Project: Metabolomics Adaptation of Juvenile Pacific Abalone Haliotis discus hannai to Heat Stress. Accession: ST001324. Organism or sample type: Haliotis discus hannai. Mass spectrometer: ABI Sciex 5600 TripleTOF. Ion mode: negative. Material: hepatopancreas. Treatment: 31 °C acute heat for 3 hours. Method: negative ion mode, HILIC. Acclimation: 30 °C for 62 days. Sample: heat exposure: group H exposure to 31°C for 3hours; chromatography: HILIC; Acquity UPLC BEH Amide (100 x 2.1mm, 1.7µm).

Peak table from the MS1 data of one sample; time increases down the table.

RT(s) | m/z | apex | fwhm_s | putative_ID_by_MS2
33 | 329.265 | 1.5e5 | 3 |
33 | 301.231 | 1.4e5 | 4 |
33 | 417.286 | 1.3e5 | 2 |
33 | 285.235 | 9.8e4 | 4 |
33 | 413.267 | 7.7e4 | 2 |
33 | 331.280 | 5.3e4 | 4 |
33 | 439.283 | 4.7e4 | 2 |
33 | 673.445 | 4.4e4 | 2 |
33 | 549.275 | 2.9e4 | 3 |
33 | 392.272 | 2.8e4 | 5 |
33 | 317.228 | 2.7e4 | 7 |
33 | 343.244 | 2.5e4 | 5 |
33 | 393.279 | 1.8e4 | 4 |
33 | 299.216 | 1.6e4 | 4 |
33 | 449.314 | 1.6e4 | 2 |
34 | 61.992 | 1.8e6 | 4 |
34 | 153.989 | 7.8e5 | 2 |
34 | 80.969 | 2.1e5 | 2 |
34 | 255.245 | 2.0e5 | 4 |
34 | 279.245 | 9.7e4 | 4 |
34 | 110.980 | 5.0e4 | 3 |
34 | 391.268 | 4.7e4 | 6 |
34 | 155.983 | 3.0e4 | 2 |
34 | 169.095 | 3.0e4 | 3 |
34 | 387.292 | 2.3e4 | 3 |
34 | 315.211 | 1.8e4 | 4 |
35 | 227.212 | 2.1e5 | 3 |
35 | 277.230 | 1.5e5 | 3 |
35 | 275.214 | 1.0e5 | 3 |
35 | 361.277 | 6.5e4 | 3 |
35 | 253.229 | 5.0e4 | 4 |
35 | 363.235 | 4.6e4 | 3 |
35 | 369.191 | 3.4e4 | 5 |
35 | 385.037 | 2.2e4 | 3 |
35 | 287.126 | 3.4e4 | 4 |
35 | 199.179 | 1.8e4 | 3 |
36 | 410.257 | 2.3e5 | 3 |
36 | 144.052 | 1.3e5 | 3 |
36 | 563.257 | 3.3e4 | 7 |
36 | 399.257 | 2.1e4 | 3 |
36 | 355.174 | 1.8e4 | 4 |
36 | 459.280 | 1.8e4 | 3 |
37 | 445.208 | 1.2e5 | 2 |
37 | 390.284 | 9.9e4 | 2 |
37 | 565.273 | 5.2e4 | 4 |
37 | 111.952 | 4.9e4 | 10 |
37 | 597.264 | 3.6e4 | 3 |
37 | 250.087 | 3.4e4 | 2 |
37 | 119.982 | 8.6e5 | 9 |
37 | 388.270 | 4.8e5 | 2 |
37 | 171.019 | 3.9e5 | 3 |
37 | 615.436 | 1.1e5 | 3 |
37 | 174.031 | 7.7e4 | 2 |
37 | 408.239 | 5.4e4 | 4 |
37 | 376.269 | 4.6e4 | 2 |
37 | 305.120 | 3.8e4 | 2 |
37 | 359.057 | 3.7e4 | 3 |
37 | 121.977 | 3.1e4 | 17 |
37 | 358.231 | 2.8e4 | 2 |
37 | 427.289 | 2.5e4 | 3 |
37 | 76.973 | 2.0e4 | 6 |
38 | 362.254 | 2.1e6 | 2 |
38 | 351.238 | 3.3e5 | 3 |
38 | 384.239 | 2.5e5 | 3 |
38 | 360.239 | 1.4e5 | 3 |
38 | 236.071 | 8.4e4 | 3 |
38 | 581.266 | 4.7e4 | 4 |
38 | 417.094 | 4.3e4 | 2 |
38 | 493.064 | 2.0e4 | 4 |
39 | 334.221 | 5.9e5 | 2 |
39 | 348.238 | 8.4e4 | 2 |
39 | 270.058 | 3.8e4 | 3 |
39 | 432.155 | 1.7e4 | 4 |
40 | 357.296 | 2.0e5 | 3 |
40 | 333.295 | 1.1e5 | 3 |
40 | 842.528 | 1.1e5 | 2 |
40 | 721.539 | 5.7e7 | 3 |
40 | 331.280 | 5.1e5 | 3 |
40 | 719.523 | 1.5e5 | 3 |
40 | 719.295 | 8.8e4 | 3 |
40 | 767.529 | 7.3e4 | 3 |
40 | 769.539 | 6.6e4 | 3 |
41 | 329.265 | 3.2e6 | 3 |
41 | 309.294 | 1.7e6 | 3 |
41 | 307.278 | 8.8e5 | 3 |
41 | 315.247 | 3.2e5 | 3 |
41 | 254.995 | 1.6e5 | 3 |
41 | 403.050 | 1.4e5 | 3 |
41 | 259.256 | 1.2e5 | 2 |
41 | 276.104 | 7.7e4 | 4 |
41 | 254.028 | 5.5e4 | 3 |
41 | 385.239 | 2.6e4 | 3 |
41 | 205.206 | 2.4e4 | 2 |
41 | 120.984 | 1.9e4 | 16 |
41 | 432.151 | 1.7e4 | 5 |
41 | 303.247 | 1.9e7 | 3 |
41 | 305.262 | 1.3e6 | 3 |
41 | 295.277 | 2.4e5 | 3 |
41 | 327.247 | 1.5e5 | 3 |
41 | 203.021 | 9.0e4 | 3 |
41 | 260.109 | 5.1e4 | 3 |
41 | 232.039 | 3.4e4 | 4 |
41 | 454.210 | 2.5e4 | 3 |
41 | 258.091 | 2.5e4 | 3 |
41 | 348.051 | 2.2e4 | 3 |
41 | 753.532 | 2.1e4 | 3 |
41 | 325.199 | 2.0e4 | 11 |
41 | 374.249 | 1.8e4 | 2 |
42 | 301.231 | 2.1e7 | 2 |
42 | 281.262 | 1.4e7 | 2 |
42 | 279.245 | 6.5e6 | 2 |
42 | 283.278 | 1.3e6 | 3 |
42 | 267.245 | 2.2e5 | 2 |
42 | 203.189 | 5.9e4 | 2 |
42 | 603.468 | 4.5e4 | 2 |
42 | 230.060 | 3.4e4 | 3 |
42 | 565.270 | 2.2e4 | 5 |
42 | 299.216 | 1.9e4 | 3 |
42 | 398.068 | 1.7e4 | 3 |
42 | 460.092 | 1.7e4 | 3 |
43 | 275.216 | 1.5e7 | 2 |
43 | 277.231 | 1.2e7 | 2 |
43 | 269.262 | 4.0e5 | 3 |
43 | 737.535 | 1.9e5 | 3 |
43 | 231.223 | 1.1e5 | 2 |
43 | 280.077 | 7.8e4 | 3 |
43 | 416.303 | 6.2e4 | 2 |
43 | 216.043 | 6.1e4 | 3 |
43 | 271.240 | 5.4e4 | 2 |
43 | 381.248 | 4.4e4 | 2 |
43 | 288.103 | 3.9e4 | 3 |
43 | 416.158 | 3.2e4 | 4 |
43 | 255.246 | 1.9e7 | 3 |
43 | 253.230 | 3.4e6 | 3 |
43 | 163.047 | 1.1e6 | 3 |
43 | 91.059 | 6.4e5 | 3 |
43 | 292.080 | 2.0e5 | 4 |
43 | 492.324 | 1.4e5 | 3 |
43 | 372.131 | 5.4e4 | 3 |
43 | 377.068 | 5.1e4 | 4 |
43 | 362.254 | 4.7e4 | 5 |
43 | 378.248 | 4.4e4 | 3 |
43 | 254.460 | 3.3e4 | 5 |
43 | 286.228 | 2.9e4 | 3 |
43 | 395.264 | 2.8e4 | 3 |
43 | 368.236 | 2.6e4 | 3 |
43 | 352.081 | 2.3e4 | 3 |
43 | 273.198 | 2.3e4 | 4 |
44 | 241.228 | 2.4e6 | 3 |
44 | 202.027 | 4.6e5 | 3 |
44 | 251.214 | 2.7e5 | 3 |
44 | 239.212 | 1.4e5 | 2 |
44 | 597.266 | 5.7e4 | 2 |
44 | 419.227 | 3.2e4 | 2 |
44 | 204.022 | 2.6e4 | 4 |
44 | 257.046 | 2.1e4 | 3 |
44 | 167.987 | 1.7e4 | 3 |
45 | 227.213 | 3.6e7 | 3 |
45 | 225.197 | 1.3e6 | 2 |
45 | 767.525 | 3.7e5 | 3 |
45 | 769.540 | 2.9e5 | 3 |
45 | 249.198 | 1.7e5 | 2 |
45 | 175.026 | 1.5e5 | 3 |
45 | 343.244 | 8.5e4 | 2 |
45 | 465.284 | 2.3e4 | 4 |
45 | 317.227 | 1.1e6 | 3 |
45 | 221.164 | 1.2e5 | 2 |
45 | 223.181 | 7.2e4 | 3 |
45 | 741.506 | 3.9e4 | 2 |
46 | 199.179 | 1.2e6 | 2 |
46 | 315.212 | 3.6e5 | 3 |
46 | 293.225 | 2.5e5 | 2 |
46 | 218.024 | 2.3e5 | 4 | C6H8N3O4S-
46 | 295.241 | 1.1e5 | 3 |
46 | 321.257 | 6.4e4 | 3 |
46 | 205.133 | 5.3e4 | 2 |
46 | 345.258 | 5.0e4 | 3 |
46 | 185.163 | 2.9e4 | 2 |
46 | 279.056 | 2.0e4 | 3 |
46 | 365.286 | 1.9e4 | 3 |
46 | 257.951 | 1.8e4 | 3 |
47 | 319.242 | 3.0e5 | 3 |
47 | 291.209 | 2.9e5 | 4 |
47 | 337.254 | 2.0e5 | 2 |
47 | 289.195 | 2.0e5 | 3 |
47 | 329.191 | 6.8e4 | 2 |
47 | 171.147 | 6.5e4 | 2 |
47 | 269.225 | 2.9e4 | 2 |
47 | 381.282 | 1.8e4 | 3 |
47 | 129.061 | 3.8e6 | 5 |
47 | 353.251 | 3.1e5 | 2 |
47 | 335.237 | 1.4e5 | 3 |
47 | 333.222 | 1.2e5 | 3 |
47 | 297.257 | 8.5e4 | 4 |
47 | 331.207 | 5.4e4 | 3 |
47 | 157.130 | 4.3e4 | 5 |
47 | 296.074 | 3.5e4 | 5 |
47 | 95.956 | 3.3e4 | 13 |
47 | 305.190 | 3.2e4 | 2 |
47 | 563.256 | 2.9e4 | 10 |
